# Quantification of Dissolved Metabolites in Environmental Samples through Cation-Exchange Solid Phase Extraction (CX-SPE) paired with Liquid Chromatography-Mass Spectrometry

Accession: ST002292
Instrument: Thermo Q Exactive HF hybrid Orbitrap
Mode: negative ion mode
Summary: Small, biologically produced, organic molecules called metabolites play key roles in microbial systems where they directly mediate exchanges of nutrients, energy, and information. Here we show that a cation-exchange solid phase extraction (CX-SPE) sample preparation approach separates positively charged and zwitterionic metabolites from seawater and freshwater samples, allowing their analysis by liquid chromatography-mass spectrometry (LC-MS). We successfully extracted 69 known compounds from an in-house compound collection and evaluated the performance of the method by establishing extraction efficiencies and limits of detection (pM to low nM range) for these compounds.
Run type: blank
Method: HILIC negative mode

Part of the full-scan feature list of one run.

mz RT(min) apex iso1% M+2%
61.115 3.56 1.4e5 - -
66.017 3.56 4.1e4 - -
215.002 3.58 3.0e5 - -
61.017 3.58 1.6e5 - -
129.055 3.58 1.2e5 - -
212.131 3.58 7.2e4 - -
61.036 3.58 6.1e4 - -
112.039 3.58 4.8e4 - -
242.013 3.58 4.0e4 - -
269.249 3.58 4.0e4 - -
134.972 3.58 3.9e4 - -
269.104 3.58 3.7e4 - -
292.192 3.59 4.0e4 - -
419.187 3.59 3.6e4 - -
115.050 3.61 5.9e4 - -
61.010 3.61 3.6e4 - -
63.961 3.61 3.5e4 - -
179.093 3.62 3.6e4 - -
79.029 3.64 1.1e5 - -
227.175 3.64 6.3e4 - -
139.965 3.64 5.1e4 - -
209.999 3.64 4.3e4 - -
67.029 3.66 1.9e5 - -
69.008 3.66 1.8e5 - -
76.987 3.66 1.6e5 - -
74.024 3.66 1.1e5 - -
84.044 3.66 1.0e5 - -
201.022 3.66 9.8e4 - -
76.003 3.66 9.5e4 - -
61.002 3.66 8.4e4 - -
178.073 3.66 5.9e4 - -
112.051 3.66 5.4e4 - -
326.188 3.66 5.2e4 - -
227.057 3.66 5.1e4 - -
68.024 3.66 4.9e4 - -
215.068 3.66 4.5e4 - -
187.081 3.66 4.5e4 - -
82.048 3.66 4.3e4 - -
205.051 3.66 4.2e4 - -
149.054 3.66 3.7e4 - -
94.962 3.67 4.0e4 - -
215.083 3.67 3.9e4 - -
107.037 3.69 1.2e5 - -
199.062 3.69 6.4e4 - -
225.981 3.70 1.9e5 - -
127.075 3.70 4.5e4 - -
312.172 3.70 3.6e4 - -
169.976 3.72 1.5e5 - -
155.071 3.72 9.2e4 - -
61.017 3.72 7.3e4 - -
212.016 3.72 7.2e4 - -
197.083 3.72 5.0e4 - -
162.030 3.72 4.4e4 - -
93.019 3.72 4.2e4 - -
108.019 3.74 2.1e5 - -
207.050 3.74 4.5e4 - -
141.000 3.75 1.7e5 - -
110.975 3.75 1.0e5 - -
258.921 3.77 6.3e4 - -
200.002 3.77 6.2e4 - -
208.043 3.77 4.4e4 - -
168.999 3.77 4.4e4 - -
158.054 3.78 4.5e4 - -
218.068 3.78 4.4e4 - -
134.024 3.78 3.8e4 - -
157.086 3.80 7.8e4 - -
212.131 3.80 7.0e4 - -
125.071 3.80 4.5e4 - -
265.157 3.80 4.4e4 - -
117.019 3.80 4.3e4 - -
124.001 3.80 4.2e4 - -
194.076 3.81 8.1e4 - -
100.003 3.83 6.4e4 - -
241.217 3.83 4.7e4 - -
379.138 3.83 4.1e4 - -
209.999 3.84 5.6e4 - -
108.044 3.84 5.6e4 - -
288.909 3.84 4.4e4 - -
87.008 3.86 2.5e5 - -
99.019 3.86 2.4e5 - -
82.953 3.86 1.4e5 - -
122.967 3.86 1.4e5 - -
177.041 3.86 4.0e4 - -
173.957 3.88 1.0e5 - -
164.035 3.88 7.5e4 - -
61.036 3.88 7.4e4 - -
188.939 3.88 7.0e4 - -
227.172 3.88 6.3e4 - -
78.973 3.88 5.3e4 - -
134.972 3.88 5.2e4 - -
96.044 3.88 5.1e4 - -
84.950 3.88 4.9e4 - -
313.932 3.88 4.3e4 - -
162.022 3.89 6.0e4 - -
132.019 3.89 3.7e4 - -
113.023 3.94 5.9e4 - -
257.240 3.94 4.5e4 - -
166.014 3.94 4.3e4 - -
82.960 3.94 3.8e4 - -
155.001 3.94 3.6e4 - -
136.942 3.95 3.9e4 - -
123.067 3.97 2.4e5 - -
108.019 3.97 1.8e5 - -
79.029 3.97 1.1e5 - -
111.019 3.97 1.0e5 - -
255.100 3.97 5.6e4 - -
193.073 3.97 5.2e4 - -
141.066 3.97 4.1e4 - -
228.205 3.97 3.9e4 - -
175.062 3.99 3.0e5 - -
177.078 3.99 3.0e5 - -
107.024 3.99 3.0e5 - -
135.067 3.99 2.9e5 - -
172.062 3.99 2.7e5 - -
93.008 3.99 2.5e5 - -
162.078 3.99 2.4e5 - -
116.024 3.99 2.3e5 - -
149.046 3.99 2.2e5 - -
202.073 3.99 1.8e5 - -
160.051 3.99 1.6e5 - -
160.062 3.99 1.5e5 - -
201.078 3.99 1.5e5 - -
133.040 3.99 1.4e5 - -
156.056 3.99 1.4e5 - -
204.089 3.99 1.4e5 - -
161.046 3.99 1.3e5 - -
148.062 3.99 1.3e5 - -
164.082 3.99 1.2e5 - -
158.046 3.99 1.2e5 - -
169.052 3.99 1.1e5 - -
243.100 3.99 1.0e5 - -
201.089 3.99 1.0e5 - -
203.093 3.99 9.7e4 - -
237.090 3.99 9.4e4 - -
147.030 3.99 9.1e4 - -
227.105 3.99 9.1e4 - -
187.073 3.99 9.1e4 - -
229.084 3.99 9.1e4 - -
117.045 3.99 8.8e4 - -
134.059 3.99 8.8e4 - -
197.083 3.99 8.4e4 - -
252.101 3.99 8.3e4 - -
84.019 3.99 8.2e4 - -
122.071 3.99 7.9e4 - -
146.046 3.99 7.3e4 - -
182.047 3.99 7.0e4 - -
191.057 3.99 6.8e4 - -
176.094 3.99 6.8e4 - -
159.030 3.99 6.8e4 - -
215.093 3.99 6.5e4 - -
176.057 3.99 6.4e4 - -
172.051 3.99 6.2e4 - -
170.046 3.99 6.0e4 - -
257.116 3.99 5.9e4 - -
158.035 3.99 5.7e4 - -
150.030 3.99 5.5e4 - -
187.098 3.99 5.3e4 - -
205.073 3.99 5.2e4 - -
170.072 3.99 5.1e4 - -
151.051 3.99 4.8e4 - -
179.093 3.99 4.6e4 - -
226.073 3.99 4.5e4 - -
214.109 3.99 4.0e4 - -
266.116 3.99 3.9e4 - -
134.054 3.99 3.7e4 - -
126.030 3.99 3.7e4 - -
116.029 4.00 1.3e5 - -
256.029 4.00 5.0e4 - -
93.028 4.03 4.0e4 - -
61.115 4.05 1.4e5 - -
242.013 4.05 7.2e4 - -
61.036 4.05 6.3e4 - -
114.028 4.05 5.2e4 - -
65.997 4.06 2.2e5 - -
137.046 4.06 8.7e4 - -
160.070 4.06 5.8e4 - -
223.074 4.06 5.6e4 - -
164.057 4.06 5.6e4 - -
178.054 4.06 5.0e4 - -
149.054 4.06 4.8e4 - -
158.054 4.06 4.2e4 - -
228.070 4.06 4.1e4 - -
83.043 4.06 4.0e4 - -
137.054 4.06 4.0e4 - -
240.101 4.06 3.8e4 - -
61.998 4.08 7.0e4 - -
161.035 4.08 5.1e4 - -
200.002 4.08 4.0e4 - -
154.061 4.08 3.6e4 - -
205.050 4.08 3.6e4 - -
127.075 4.11 4.4e4 - -
241.085 4.14 6.3e4 - -
227.057 4.14 4.1e4 - -
269.249 4.14 3.7e4 - -
386.183 4.16 4.2e4 - -
141.000 4.17 1.3e5 - -
167.053 4.19 1.3e5 - -
178.062 4.21 6.8e4 - -
175.098 4.21 4.4e4 - -
229.084 4.21 4.3e4 - -
